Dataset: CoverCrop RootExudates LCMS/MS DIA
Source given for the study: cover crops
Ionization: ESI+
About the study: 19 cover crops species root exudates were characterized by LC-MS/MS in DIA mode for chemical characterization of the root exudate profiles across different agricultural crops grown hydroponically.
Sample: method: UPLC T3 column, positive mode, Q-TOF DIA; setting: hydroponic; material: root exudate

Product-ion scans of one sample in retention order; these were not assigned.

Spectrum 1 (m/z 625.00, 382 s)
ion 121.0287: 36
ion 149.0237: 100
ion 151.0329: 80
ion 207.0657: 24
ion 233.1114: 16
ion 236.1438: 19
ion 254.1907: 25
ion 258.2221: 31
ion 266.1912: 16
ion 270.2225: 26
ion 353.2292: 62
ion 369.1957: 20
ion 395.0738: 57
ion 417.0561: 20

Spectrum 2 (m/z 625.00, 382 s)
ion 121.0287: 24
ion 149.0238: 64
ion 151.0328: 100
ion 222.1280: 22
ion 233.1116: 20
ion 236.1433: 24
ion 254.1907: 24
ion 258.2219: 32
ion 266.1909: 17
ion 270.2221: 29
ion 349.1988: 16
ion 353.2294: 82
ion 369.1951: 25
ion 395.0739: 26

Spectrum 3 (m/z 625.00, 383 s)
ion 149.0234: 34
ion 151.0328: 100
ion 222.1277: 32
ion 233.1114: 21
ion 236.1439: 35
ion 254.1908: 28
ion 258.2220: 39
ion 266.1902: 18
ion 270.2222: 33
ion 349.1991: 22
ion 353.2299: 78
ion 354.2337: 15
ion 369.1955: 24
ion 607.3294: 19

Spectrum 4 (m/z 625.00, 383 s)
ion 149.0242: 23
ion 151.0331: 100
ion 222.1282: 56
ion 236.1435: 68
ion 252.1752: 23
ion 254.1912: 40
ion 258.2221: 61
ion 266.1912: 30
ion 270.2222: 54
ion 272.2381: 23
ion 349.1984: 38
ion 353.2303: 74
ion 369.1964: 23
ion 607.3310: 30

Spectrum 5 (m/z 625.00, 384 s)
ion 151.0332: 65
ion 222.1277: 55
ion 236.1441: 100
ion 254.1909: 46
ion 258.2222: 71
ion 266.1913: 33
ion 270.2218: 66
ion 272.2373: 37
ion 349.1985: 47
ion 353.2302: 46
ion 360.3379: 57
ion 441.2104: 34
ion 455.2255: 46
ion 607.3306: 26

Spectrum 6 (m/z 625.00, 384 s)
ion 222.1278: 41
ion 236.1434: 96
ion 252.1749: 31
ion 254.1904: 41
ion 258.2220: 64
ion 266.1905: 30
ion 270.2216: 61
ion 272.2374: 63
ion 349.1980: 40
ion 353.2286: 37
ion 360.3374: 100
ion 441.2100: 76
ion 455.2246: 61
ion 562.2916: 31

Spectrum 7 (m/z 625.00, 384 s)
ion 236.1437: 63
ion 252.1751: 25
ion 254.1905: 28
ion 258.2217: 43
ion 270.2220: 42
ion 272.2378: 64
ion 349.1991: 26
ion 353.2300: 36
ion 360.3372: 100
ion 361.3403: 23
ion 441.2097: 89
ion 442.3423: 28
ion 455.2257: 40
ion 562.2928: 32

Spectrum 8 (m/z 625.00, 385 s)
ion 236.1438: 49
ion 252.1745: 22
ion 254.1907: 26
ion 258.2221: 41
ion 270.2221: 39
ion 272.2378: 81
ion 349.1990: 24
ion 353.2299: 46
ion 360.3376: 100
ion 361.3415: 24
ion 441.2099: 99
ion 442.3426: 26
ion 455.2256: 26
ion 562.2930: 33

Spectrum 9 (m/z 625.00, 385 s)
ion 236.1438: 41
ion 252.1755: 23
ion 254.1907: 26
ion 258.2227: 50
ion 266.1909: 23
ion 270.2222: 46
ion 272.2378: 100
ion 273.2414: 20
ion 349.1988: 21
ion 353.2299: 53
ion 360.3377: 85
ion 441.2100: 93
ion 442.3430: 22
ion 562.2932: 26

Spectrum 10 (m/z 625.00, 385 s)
ion 84.9601: 22
ion 201.0466: 20
ion 236.1438: 32
ion 254.1907: 28
ion 258.2216: 49
ion 266.1905: 28
ion 270.2218: 49
ion 272.2375: 100
ion 273.2412: 19
ion 279.0947: 22
ion 349.1982: 19
ion 353.2295: 39
ion 360.3373: 46
ion 441.2094: 57

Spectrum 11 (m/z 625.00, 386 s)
ion 84.9600: 27
ion 201.0472: 25
ion 236.1434: 28
ion 254.1908: 37
ion 255.0910: 27
ion 258.2221: 67
ion 266.1899: 41
ion 270.2218: 62
ion 272.2375: 100
ion 279.0937: 29
ion 349.1990: 25
ion 353.2290: 33
ion 360.3378: 22
ion 441.2093: 33

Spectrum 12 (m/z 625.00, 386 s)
ion 84.9600: 35
ion 201.0467: 30
ion 236.1433: 25
ion 252.1753: 28
ion 254.1909: 51
ion 255.0907: 51
ion 258.2219: 96
ion 266.1899: 62
ion 270.2216: 83
ion 272.2376: 100
ion 279.0940: 37
ion 349.1976: 31
ion 353.2305: 25
ion 395.2419: 33
